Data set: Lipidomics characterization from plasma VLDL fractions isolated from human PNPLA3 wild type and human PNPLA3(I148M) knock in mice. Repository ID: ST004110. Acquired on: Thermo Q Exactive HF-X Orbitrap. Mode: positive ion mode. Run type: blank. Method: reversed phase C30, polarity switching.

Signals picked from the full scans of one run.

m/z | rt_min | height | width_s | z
456.8844 | 0.14 | 8.0e5 | 35 | 1
353.9360 | 0.15 | 4.6e6 | 64 | 1
217.1047 | 1.02 | 3.6e6 | 7 | 1
261.1096 | 1.02 | 1.8e6 | 967 | -
212.1492 | 1.02 | 1.1e6 | 8 | -
240.1805 | 1.02 | 5.6e5 | 10 | -
215.1254 | 1.09 | 1.4e6 | 8 | 1
273.1670 | 1.12 | 1.0e6 | 11 | 1
251.1854 | 1.12 | 9.6e5 | 11 | 1
233.0784 | 1.12 | 5.2e5 | 20 | -
207.1592 | 1.15 | 1.0e6 | 10 | -
299.1100 | 1.15 | 9.2e5 | 12 | 1
224.1856 | 1.17 | 7.0e5 | 11 | 1
244.1907 | 1.17 | 5.8e5 | 12 | 1
228.1959 | 1.25 | 1.3e6 | 14 | 1
207.1704 | 1.25 | 1.3e6 | 12 | -
332.1490 | 1.39 | 6.4e5 | 13 | 1
337.1044 | 1.42 | 1.8e6 | 13 | 1
358.9798 | 1.60 | 1.3e6 | 9 | 1
403.3894 | 1.63 | 5.5e5 | 9 | 1
429.4052 | 1.75 | 6.1e5 | 12 | 1
343.1539 | 1.78 | 5.6e5 | 12 | 1
365.1359 | 1.79 | 1.8e6 | 12 | 1
360.1804 | 1.79 | 8.8e5 | 12 | 1
431.4208 | 2.12 | 9.6e6 | 10 | 1
457.4364 | 2.28 | 8.6e6 | 14 | 1
387.3943 | 2.40 | 8.8e5 | 11 | 1
380.3370 | 2.49 | 7.0e5 | 17 | 1
336.3106 | 2.58 | 5.3e5 | 16 | 1
413.4100 | 2.59 | 9.1e5 | 29 | 1
330.3364 | 2.76 | 7.2e5 | 8 | 1
480.1572 | 2.97 | 1.1e6 | 13 | 1
371.1011 | 2.97 | 7.4e5 | 13 | 1
463.1305 | 2.97 | 7.3e5 | 13 | 1
297.0822 | 2.97 | 6.4e5 | 13 | -
223.0636 | 2.97 | 5.3e5 | 13 | -
356.3520 | 2.98 | 6.0e5 | 8 | 1
459.4520 | 3.06 | 8.9e6 | 10 | 1
415.4257 | 3.17 | 7.0e5 | 11 | 1
415.4256 | 3.59 | 6.6e5 | 12 | 1
285.2979 | 3.66 | 5.8e5 | 186 | -
284.2946 | 3.74 | 2.9e6 | 190 | -
358.3677 | 4.13 | 6.9e5 | 7 | 1
312.3622 | 4.21 | 6.1e5 | 10 | 1
355.0696 | 4.32 | 7.3e5 | 13 | 1
554.1762 | 4.33 | 5.7e6 | 13 | 1
371.1011 | 4.33 | 3.7e6 | 13 | 1
559.1315 | 4.33 | 1.2e6 | 12 | 1
223.0635 | 4.33 | 6.3e5 | 13 | -
415.1273 | 4.35 | 7.6e5 | 12 | 1
354.3000 | 4.87 | 1.3e6 | 10 | 1
284.2945 | 5.18 | 2.3e6 | 176 | -
382.4404 | 5.34 | 5.3e5 | 85 | -
628.1950 | 6.08 | 1.2e7 | 12 | 1
371.1010 | 6.08 | 2.3e6 | 12 | 1
633.1501 | 6.08 | 1.8e6 | 12 | 1
445.1198 | 6.08 | 9.5e5 | 12 | 1
415.1272 | 6.08 | 7.8e5 | 12 | 1
355.0695 | 6.08 | 7.3e5 | 12 | 1
649.1242 | 6.08 | 7.1e5 | 12 | 1
223.0635 | 6.08 | 5.2e5 | 12 | -
655.2057 | 6.10 | 7.4e5 | 12 | 1
274.2738 | 6.50 | 1.2e6 | 744 | -
290.2687 | 6.59 | 6.6e5 | 744 | -
452.3945 | 6.63 | 8.4e5 | 110 | -
688.5206 | 6.78 | 6.6e5 | 138 | -
540.4471 | 6.79 | 1.2e6 | 200 | -
527.4349 | 6.84 | 6.4e5 | 236 | -
584.4734 | 6.85 | 1.1e6 | 205 | -
702.5365 | 6.85 | 1.0e6 | 233 | -
600.4683 | 6.85 | 8.8e5 | 269 | 1
571.4612 | 6.85 | 6.6e5 | 233 | -
790.5890 | 6.85 | 5.5e5 | 59 | -
746.5624 | 6.87 | 7.2e5 | 237 | -
468.3895 | 6.88 | 1.1e6 | 66 | 1
512.4158 | 6.88 | 9.7e5 | 271 | -
644.4946 | 6.88 | 8.3e5 | 276 | 1
615.4873 | 6.88 | 6.1e5 | 234 | -
716.5516 | 6.88 | 6.0e5 | 201 | -
556.4420 | 6.91 | 9.5e5 | 275 | -
391.2839 | 6.92 | 1.5e6 | 101 | -
521.1182 | 6.92 | 1.2e6 | 7 | 1
538.1447 | 6.94 | 2.4e6 | 7 | 1
628.4995 | 6.98 | 9.7e5 | 199 | -
672.5255 | 6.98 | 8.1e5 | 205 | -
570.4577 | 7.00 | 1.9e6 | 245 | -
659.5135 | 7.15 | 5.8e5 | 241 | -
665.5978 | 7.29 | 2.4e6 | 46 | 1
683.6084 | 7.29 | 2.1e6 | 45 | 1
701.6193 | 7.31 | 3.0e7 | 45 | 1
723.6010 | 7.31 | 9.3e6 | 44 | 1
699.6039 | 7.31 | 1.9e6 | 102 | 1
745.6568 | 7.31 | 1.9e6 | 45 | -
413.2660 | 7.31 | 1.2e6 | 106 | 1
721.5853 | 7.31 | 1.0e6 | 42 | 1
705.6382 | 7.31 | 6.0e5 | 41 | -
739.5732 | 7.31 | 5.2e5 | 44 | 1
789.6830 | 7.32 | 1.8e6 | 44 | 1
746.6767 | 7.32 | 1.6e6 | 45 | 1
679.6350 | 7.36 | 5.9e5 | 40 | -
718.6463 | 7.37 | 1.1e6 | 44 | 1
702.2139 | 7.38 | 2.3e7 | 7 | 1
707.1687 | 7.38 | 3.2e6 | 6 | 1
729.2246 | 7.38 | 2.7e6 | 8 | 1
371.1010 | 7.38 | 1.3e6 | 8 | 1
723.1431 | 7.38 | 1.3e6 | 8 | 1
445.1199 | 7.38 | 1.1e6 | 8 | 1
415.1272 | 7.38 | 6.7e5 | 8 | 1
355.0696 | 7.38 | 5.4e5 | 8 | -
681.6506 | 7.40 | 1.2e7 | 43 | 1
725.6876 | 7.40 | 7.1e5 | 37 | 1
663.6400 | 7.40 | 5.4e5 | 41 | 1
704.6344 | 7.41 | 2.5e6 | 44 | -
338.3414 | 8.21 | 2.1e6 | 156 | 1
612.1637 | 8.23 | 5.5e6 | 12 | 1
729.6507 | 8.42 | 9.1e5 | 57 | -
776.2331 | 8.58 | 2.5e7 | 7 | 1
803.2436 | 8.58 | 3.3e6 | 7 | 1
781.1878 | 8.58 | 2.8e6 | 7 | 1
797.1620 | 8.58 | 9.2e5 | 7 | 1
371.1010 | 8.58 | 7.2e5 | 7 | 1
847.2705 | 8.58 | 6.4e5 | 7 | 1
445.1200 | 8.58 | 5.7e5 | 7 | 1
415.1274 | 8.58 | 5.5e5 | 7 | -
686.1824 | 9.46 | 7.4e6 | 9 | 1
626.2157 | 9.59 | 5.8e5 | 8 | 1
466.5346 | 9.65 | 6.3e5 | 7 | -
877.2624 | 9.82 | 2.4e6 | 7 | 1
855.2062 | 9.82 | 2.2e6 | 8 | -
856.2070 | 9.82 | 2.0e6 | 8 | 1
850.2518 | 9.84 | 2.1e7 | 7 | 1
871.1809 | 9.84 | 1.1e6 | 8 | 1
322.2525 | 9.84 | 6.6e5 | 83 | 1
921.2885 | 9.84 | 5.5e5 | 7 | 1
261.0657 | 9.85 | 6.3e5 | 791 | -
393.3388 | 10.08 | 1.9e6 | 95 | -
394.3469 | 10.08 | 1.8e6 | 81 | 1
658.5965 | 10.23 | 2.0e6 | 40 | -
680.5785 | 10.24 | 8.9e5 | 34 | 1
657.5932 | 10.28 | 4.2e6 | 41 | -
679.5752 | 10.28 | 1.7e6 | 42 | -
659.6029 | 10.28 | 8.4e5 | 33 | -
639.5826 | 10.33 | 9.6e5 | 42 | -
637.6245 | 10.39 | 1.1e6 | 35 | 1
493.4728 | 10.73 | 1.3e6 | 301 | 1
760.2009 | 10.83 | 3.8e6 | 7 | 1
536.1657 | 10.93 | 2.0e6 | 8 | 1
700.2346 | 11.04 | 6.8e5 | 7 | 1
929.2245 | 11.08 | 2.0e6 | 7 | 1
924.2706 | 11.09 | 1.7e7 | 7 | 1
951.2812 | 11.09 | 1.5e6 | 7 | 1
945.1997 | 11.09 | 1.0e6 | 7 | 1
494.5660 | 11.26 | 3.2e6 | 8 | 1
834.2195 | 11.99 | 1.3e6 | 8 | 1
730.6853 | 12.03 | 2.6e6 | 21 | 1
685.6244 | 12.04 | 4.2e7 | 24 | 1
707.6062 | 12.04 | 1.9e7 | 26 | 1
773.6880 | 12.04 | 4.9e6 | 22 | 1
702.6513 | 12.04 | 4.8e6 | 21 | 1
729.6613 | 12.04 | 2.5e6 | 24 | -
745.6971 | 12.04 | 8.7e5 | 21 | 1
770.6899 | 12.04 | 7.2e5 | 25 | 1
384.3256 | 12.04 | 6.5e5 | 25 | 1
743.6777 | 12.06 | 1.0e6 | 21 | -
386.3415 | 12.06 | 6.6e5 | 19 | -
667.6136 | 12.07 | 8.8e6 | 24 | 1
647.6457 | 12.09 | 7.9e5 | 20 | -
665.6556 | 12.10 | 1.3e7 | 21 | 1
687.6343 | 12.10 | 9.7e6 | 25 | 1
744.6715 | 12.10 | 9.8e5 | 27 | -
727.6719 | 12.10 | 8.1e5 | 20 | -
705.5904 | 12.10 | 6.0e5 | 26 | -
859.7617 | 12.12 | 6.5e5 | 21 | -
667.6607 | 12.16 | 1.4e6 | 21 | -
709.6915 | 12.16 | 5.7e5 | 19 | -
834.2196 | 12.18 | 2.3e6 | 7 | 1
998.2891 | 12.27 | 1.3e7 | 7 | 1
1004.2384 | 12.27 | 1.4e6 | 6 | -
1003.2416 | 12.27 | 1.4e6 | 7 | -
1025.3002 | 12.27 | 8.7e5 | 7 | -
1005.2409 | 12.28 | 1.6e6 | 6 | 1
1026.3004 | 12.28 | 9.2e5 | 6 | 1
1019.2185 | 12.28 | 7.8e5 | 7 | 1
610.1845 | 12.43 | 2.1e7 | 7 | 1
774.2535 | 12.43 | 6.2e5 | 7 | 1
477.4781 | 12.89 | 5.6e5 | 256 | -
522.5974 | 12.90 | 1.0e7 | 7 | 1
681.4839 | 12.90 | 3.3e6 | 20 | 1
726.4623 | 12.90 | 1.4e6 | 22 | 1
736.5067 | 12.90 | 5.9e5 | 18 | -
664.4572 | 12.92 | 8.3e6 | 20 | 1
685.4356 | 12.92 | 4.4e6 | 22 | 1
724.5148 | 12.92 | 1.7e6 | 20 | -
753.5241 | 12.92 | 9.0e5 | 19 | -
801.4945 | 12.92 | 8.3e5 | 20 | -
607.3912 | 12.95 | 5.3e5 | 18 | 1
663.4539 | 12.96 | 1.7e7 | 21 | -
723.5111 | 12.96 | 3.4e6 | 19 | -
748.5201 | 12.96 | 8.6e5 | 23 | -
680.4806 | 12.98 | 7.2e6 | 19 | -
837.5910 | 12.98 | 6.2e5 | 21 | 1
707.4916 | 12.99 | 1.4e6 | 18 | -
747.5230 | 12.99 | 8.6e5 | 18 | -
751.5176 | 13.01 | 5.9e6 | 20 | 1
708.5150 | 13.01 | 1.6e6 | 19 | 1
521.5045 | 13.17 | 1.3e6 | 348 | -
908.2388 | 13.25 | 8.9e5 | 7 | -
1072.3086 | 13.40 | 1.0e7 | 7 | 1
1078.2548 | 13.40 | 1.3e6 | 7 | -
1077.2612 | 13.40 | 1.2e6 | 7 | -
909.2396 | 13.40 | 9.5e5 | 9 | 1
1093.2377 | 13.40 | 8.5e5 | 7 | 1
1100.3204 | 13.40 | 6.5e5 | 6 | 1
1099.3189 | 13.40 | 5.1e5 | 7 | -
1079.2593 | 13.42 | 1.7e6 | 6 | 1
522.5077 | 13.64 | 5.7e5 | 300 | -
712.2369 | 13.66 | 6.7e5 | 7 | -
669.1776 | 13.66 | 5.6e5 | 6 | 1
684.2035 | 13.68 | 1.2e8 | 7 | 1
713.2376 | 13.68 | 5.5e5 | 5 | -
685.1348 | 13.68 | 5.4e5 | 7 | -
711.2132 | 13.69 | 7.6e5 | 6 | -
780.6352 | 13.71 | 6.0e5 | 19 | -
536.6130 | 13.71 | 5.7e5 | 8 | 1
713.6559 | 13.81 | 2.5e6 | 15 | 1
665.5823 | 13.83 | 7.6e5 | 13 | 1
735.6378 | 13.86 | 2.0e6 | 13 | 1
695.6453 | 13.86 | 5.3e5 | 12 | -
693.6872 | 13.89 | 7.1e5 | 14 | 1
537.3952 | 14.32 | 7.0e5 | 9 | 1
1169.2561 | 14.42 | 5.5e5 | 4 | 1
1146.3272 | 14.43 | 7.3e6 | 6 | 1
1152.2819 | 14.43 | 1.1e6 | 6 | 1
1174.3397 | 14.43 | 5.6e5 | 5 | 1
1151.2741 | 14.43 | 5.5e5 | 7 | -
537.5360 | 14.43 | 5.4e5 | 17 | 1
983.8755 | 14.49 | 6.5e7 | 8 | 1
1000.9017 | 14.49 | 3.1e6 | 9 | 1
1028.9265 | 14.49 | 2.4e6 | 9 | 1
1027.9132 | 14.49 | 2.1e6 | 8 | -
1021.8306 | 14.49 | 1.3e6 | 10 | 1
981.8598 | 14.49 | 1.2e6 | 10 | 1
1041.9288 | 14.49 | 8.3e5 | 8 | -
965.8637 | 14.49 | 6.9e5 | 6 | 1
982.2579 | 14.49 | 6.1e5 | 13 | -
1005.8571 | 14.51 | 2.6e7 | 10 | 1
550.6286 | 14.51 | 1.1e7 | 8 | 1
1071.9390 | 14.51 | 3.8e6 | 8 | 1
1042.9264 | 14.51 | 1.5e6 | 10 | 1
1068.9426 | 14.51 | 1.2e6 | 6 | 1
1003.8409 | 14.51 | 8.9e5 | 10 | 1
983.2588 | 14.51 | 6.9e5 | 13 | 2
245.9631 | 14.51 | 6.2e5 | 8 | 2
963.9068 | 14.55 | 1.2e7 | 8 | 1
647.5590 | 14.73 | 5.2e5 | 12 | 1
829.2593 | 15.01 | 2.3e6 | 7 | 1
758.2223 | 15.02 | 1.6e8 | 7 | 1
785.2327 | 15.02 | 9.9e6 | 6 | 1
225.1709 | 15.02 | 5.1e6 | 706 | -
811.2488 | 15.02 | 2.4e6 | 7 | -
812.2491 | 15.02 | 2.0e6 | 7 | 1
743.1970 | 15.02 | 6.9e5 | 7 | 1
760.1399 | 15.02 | 6.2e5 | 5 | -
825.2636 | 15.02 | 6.1e5 | 6 | -
224.8654 | 15.02 | 5.1e5 | 8 | -
549.5363 | 15.04 | 8.5e5 | 319 | 1
826.2642 | 15.04 | 6.6e5 | 5 | 1
1220.3465 | 15.38 | 5.3e6 | 6 | 1
1227.2946 | 15.38 | 1.0e6 | 5 | 1
1226.3014 | 15.38 | 7.0e5 | 6 | -
1057.2779 | 15.54 | 5.2e5 | 6 | 1
1011.9075 | 15.66 | 5.4e5 | 13 | 1
663.5804 | 15.80 | 1.1e6 | 11 | 1
641.5983 | 15.80 | 9.1e5 | 11 | 1
658.6249 | 15.82 | 6.0e5 | 11 | -
506.5129 | 16.14 | 5.2e5 | 131 | -
875.2648 | 16.16 | 8.0e5 | 5 | 1
299.1097 | 16.16 | 6.6e5 | 879 | -
873.2672 | 16.16 | 6.4e5 | 7 | -
832.2411 | 16.17 | 1.2e8 | 7 | 1
859.2516 | 16.17 | 1.2e7 | 7 | 1
885.2675 | 16.17 | 4.8e6 | 7 | 1
1295.3657 | 16.17 | 4.7e6 | 5 | 1
903.2780 | 16.17 | 4.3e6 | 5 | 1
1294.3649 | 16.17 | 3.4e6 | 7 | -
900.2827 | 16.17 | 1.3e6 | 5 | 1
899.2826 | 16.17 | 1.2e6 | 6 | -
208.0554 | 16.17 | 1.1e6 | 7 | -
587.5491 | 16.17 | 9.8e5 | 10 | -
208.3055 | 16.17 | 8.9e5 | 7 | 2
208.0617 | 16.17 | 8.4e5 | 7 | -
1301.3162 | 16.17 | 7.5e5 | 6 | 1
535.5021 | 16.17 | 7.2e5 | 320 | -
208.5550 | 16.17 | 7.2e5 | 7 | -
208.3119 | 16.17 | 6.9e5 | 7 | -
883.2517 | 16.17 | 6.1e5 | 6 | 1
208.5613 | 16.17 | 5.6e5 | 6 | -
874.2656 | 16.19 | 8.1e5 | 6 | -
817.2147 | 16.19 | 6.4e5 | 6 | 1
565.5667 | 16.20 | 1.1e6 | 10 | -
505.5093 | 16.21 | 1.1e6 | 231 | -
648.5713 | 16.60 | 6.9e5 | 9 | 1
1368.3839 | 16.79 | 2.4e6 | 5 | 1
1375.3368 | 16.79 | 5.8e5 | 5 | 1
209.1761 | 16.96 | 1.9e6 | 631 | -
958.2698 | 16.96 | 6.4e5 | 5 | -
906.2602 | 16.98 | 1.2e8 | 6 | 1
933.2707 | 16.98 | 1.0e7 | 6 | 1
959.2861 | 16.98 | 5.7e6 | 6 | 1
977.2971 | 16.98 | 4.7e6 | 6 | 1
974.2998 | 16.98 | 1.8e6 | 6 | 1
948.2839 | 16.98 | 1.5e6 | 6 | -
949.2824 | 16.98 | 1.5e6 | 6 | 1
973.3030 | 16.98 | 1.4e6 | 6 | -
226.5597 | 16.98 | 1.1e6 | 6 | -
947.2865 | 16.98 | 1.0e6 | 6 | -
227.0702 | 16.98 | 9.2e5 | 340 | -
226.8098 | 16.98 | 9.1e5 | 6 | 2
577.5683 | 16.98 | 8.4e5 | 193 | -
226.5670 | 16.98 | 7.8e5 | 6 | -
226.8170 | 16.98 | 7.2e5 | 5 | 2
227.0594 | 16.98 | 7.1e5 | 6 | 2
891.2361 | 16.98 | 6.9e5 | 4 | 1
907.1556 | 16.98 | 6.7e5 | 6 | 1
957.2711 | 16.98 | 6.4e5 | 6 | -
929.1891 | 16.98 | 5.6e5 | 3 | -
686.6566 | 17.11 | 3.6e6 | 8 | 1
649.6607 | 17.11 | 2.2e6 | 8 | 1
671.6412 | 17.11 | 1.8e6 | 9 | 1
691.6114 | 17.12 | 6.5e6 | 9 | 1
669.6294 | 17.12 | 4.9e6 | 9 | 1
757.6933 | 17.12 | 1.5e6 | 8 | 1
729.6877 | 17.12 | 8.6e5 | 7 | 1
961.8315 | 17.12 | 8.1e5 | 7 | 1
713.6621 | 17.12 | 5.6e5 | 11 | -
939.8489 | 17.14 | 8.8e5 | 7 | 1
552.4774 | 17.14 | 7.4e5 | 11 | 1
549.4846 | 17.17 | 5.4e5 | 9 | -
1443.4029 | 17.30 | 2.4e6 | 6 | 1
1442.4024 | 17.30 | 1.6e6 | 6 | -
593.5979 | 17.49 | 5.1e5 | 7 | 1
980.2790 | 17.61 | 8.7e7 | 6 | 1
1007.2893 | 17.61 | 5.9e6 | 6 | 1
1047.3200 | 17.61 | 9.6e5 | 6 | -
1021.3054 | 17.61 | 7.3e5 | 6 | -
245.3221 | 17.61 | 6.5e5 | 5 | 2
245.0719 | 17.61 | 6.3e5 | 6 | -
1001.2071 | 17.61 | 5.5e5 | 5 | -
245.5716 | 17.61 | 5.1e5 | 5 | -
1051.3157 | 17.62 | 4.5e6 | 6 | 1
1033.3048 | 17.62 | 4.3e6 | 6 | 1
1049.3189 | 17.62 | 1.8e6 | 6 | 1
1048.3187 | 17.62 | 1.7e6 | 6 | -
1022.3026 | 17.62 | 1.6e6 | 6 | 1
245.0639 | 17.62 | 8.4e5 | 6 | -
245.3140 | 17.62 | 7.6e5 | 6 | -
245.5636 | 17.62 | 7.4e5 | 6 | 2
1003.2070 | 17.62 | 6.1e5 | 5 | 1
1002.2076 | 17.62 | 5.7e5 | 4 | -
987.2295 | 17.62 | 5.3e5 | 4 | -
578.5711 | 17.64 | 5.2e5 | 116 | -
939.8491 | 17.65 | 2.0e6 | 7 | 1
961.8312 | 17.65 | 1.8e6 | 7 | 1
1517.4216 | 17.71 | 1.7e6 | 5 | 1
1516.4213 | 17.71 | 1.1e6 | 5 | -
676.6032 | 17.77 | 6.7e5 | 8 | 1
563.5332 | 17.83 | 1.6e6 | 173 | 1
989.8624 | 17.93 | 7.0e6 | 7 | 1
1026.9304 | 17.93 | 5.1e5 | 7 | -
967.8806 | 17.95 | 7.9e6 | 7 | 1
947.9118 | 17.95 | 2.1e6 | 6 | 1
1055.9449 | 17.96 | 7.6e5 | 7 | 1
1590.4417 | 18.06 | 7.0e5 | 4 | -
1591.4426 | 18.08 | 1.1e6 | 5 | 1
1081.3085 | 18.12 | 5.4e6 | 6 | 1
1054.2978 | 18.13 | 8.0e7 | 6 | 1
1125.3351 | 18.13 | 4.8e6 | 6 | 1
1107.3237 | 18.13 | 3.5e6 | 6 | 1
1122.3386 | 18.13 | 2.1e6 | 5 | 1
1096.3227 | 18.13 | 1.4e6 | 6 | 1
263.8182 | 18.13 | 7.9e5 | 6 | -
263.5681 | 18.13 | 7.7e5 | 6 | -
1062.2486 | 18.13 | 7.3e5 | 5 | 1
264.0678 | 18.13 | 6.8e5 | 6 | 2
719.6451 | 18.13 | 6.6e5 | 10 | -
1095.3229 | 18.13 | 6.0e5 | 6 | -
263.8271 | 18.13 | 5.3e5 | 6 | -
263.5771 | 18.13 | 5.2e5 | 6 | -
264.3179 | 18.13 | 5.2e5 | 5 | -
1121.3403 | 18.15 | 8.9e5 | 6 | -
1076.2257 | 18.15 | 7.8e5 | 6 | 1
1075.2272 | 18.15 | 6.9e5 | 6 | -
1061.2441 | 18.15 | 6.0e5 | 6 | -
714.6879 | 18.15 | 5.2e5 | 5 | -
697.6615 | 18.16 | 5.5e5 | 5 | -
533.5407 | 18.18 | 1.3e6 | 104 | 1
1665.4602 | 18.38 | 7.6e5 | 6 | 1
967.8806 | 18.47 | 1.5e7 | 7 | 1
989.8625 | 18.47 | 1.4e7 | 6 | 1
947.9118 | 18.47 | 3.0e6 | 8 | 1
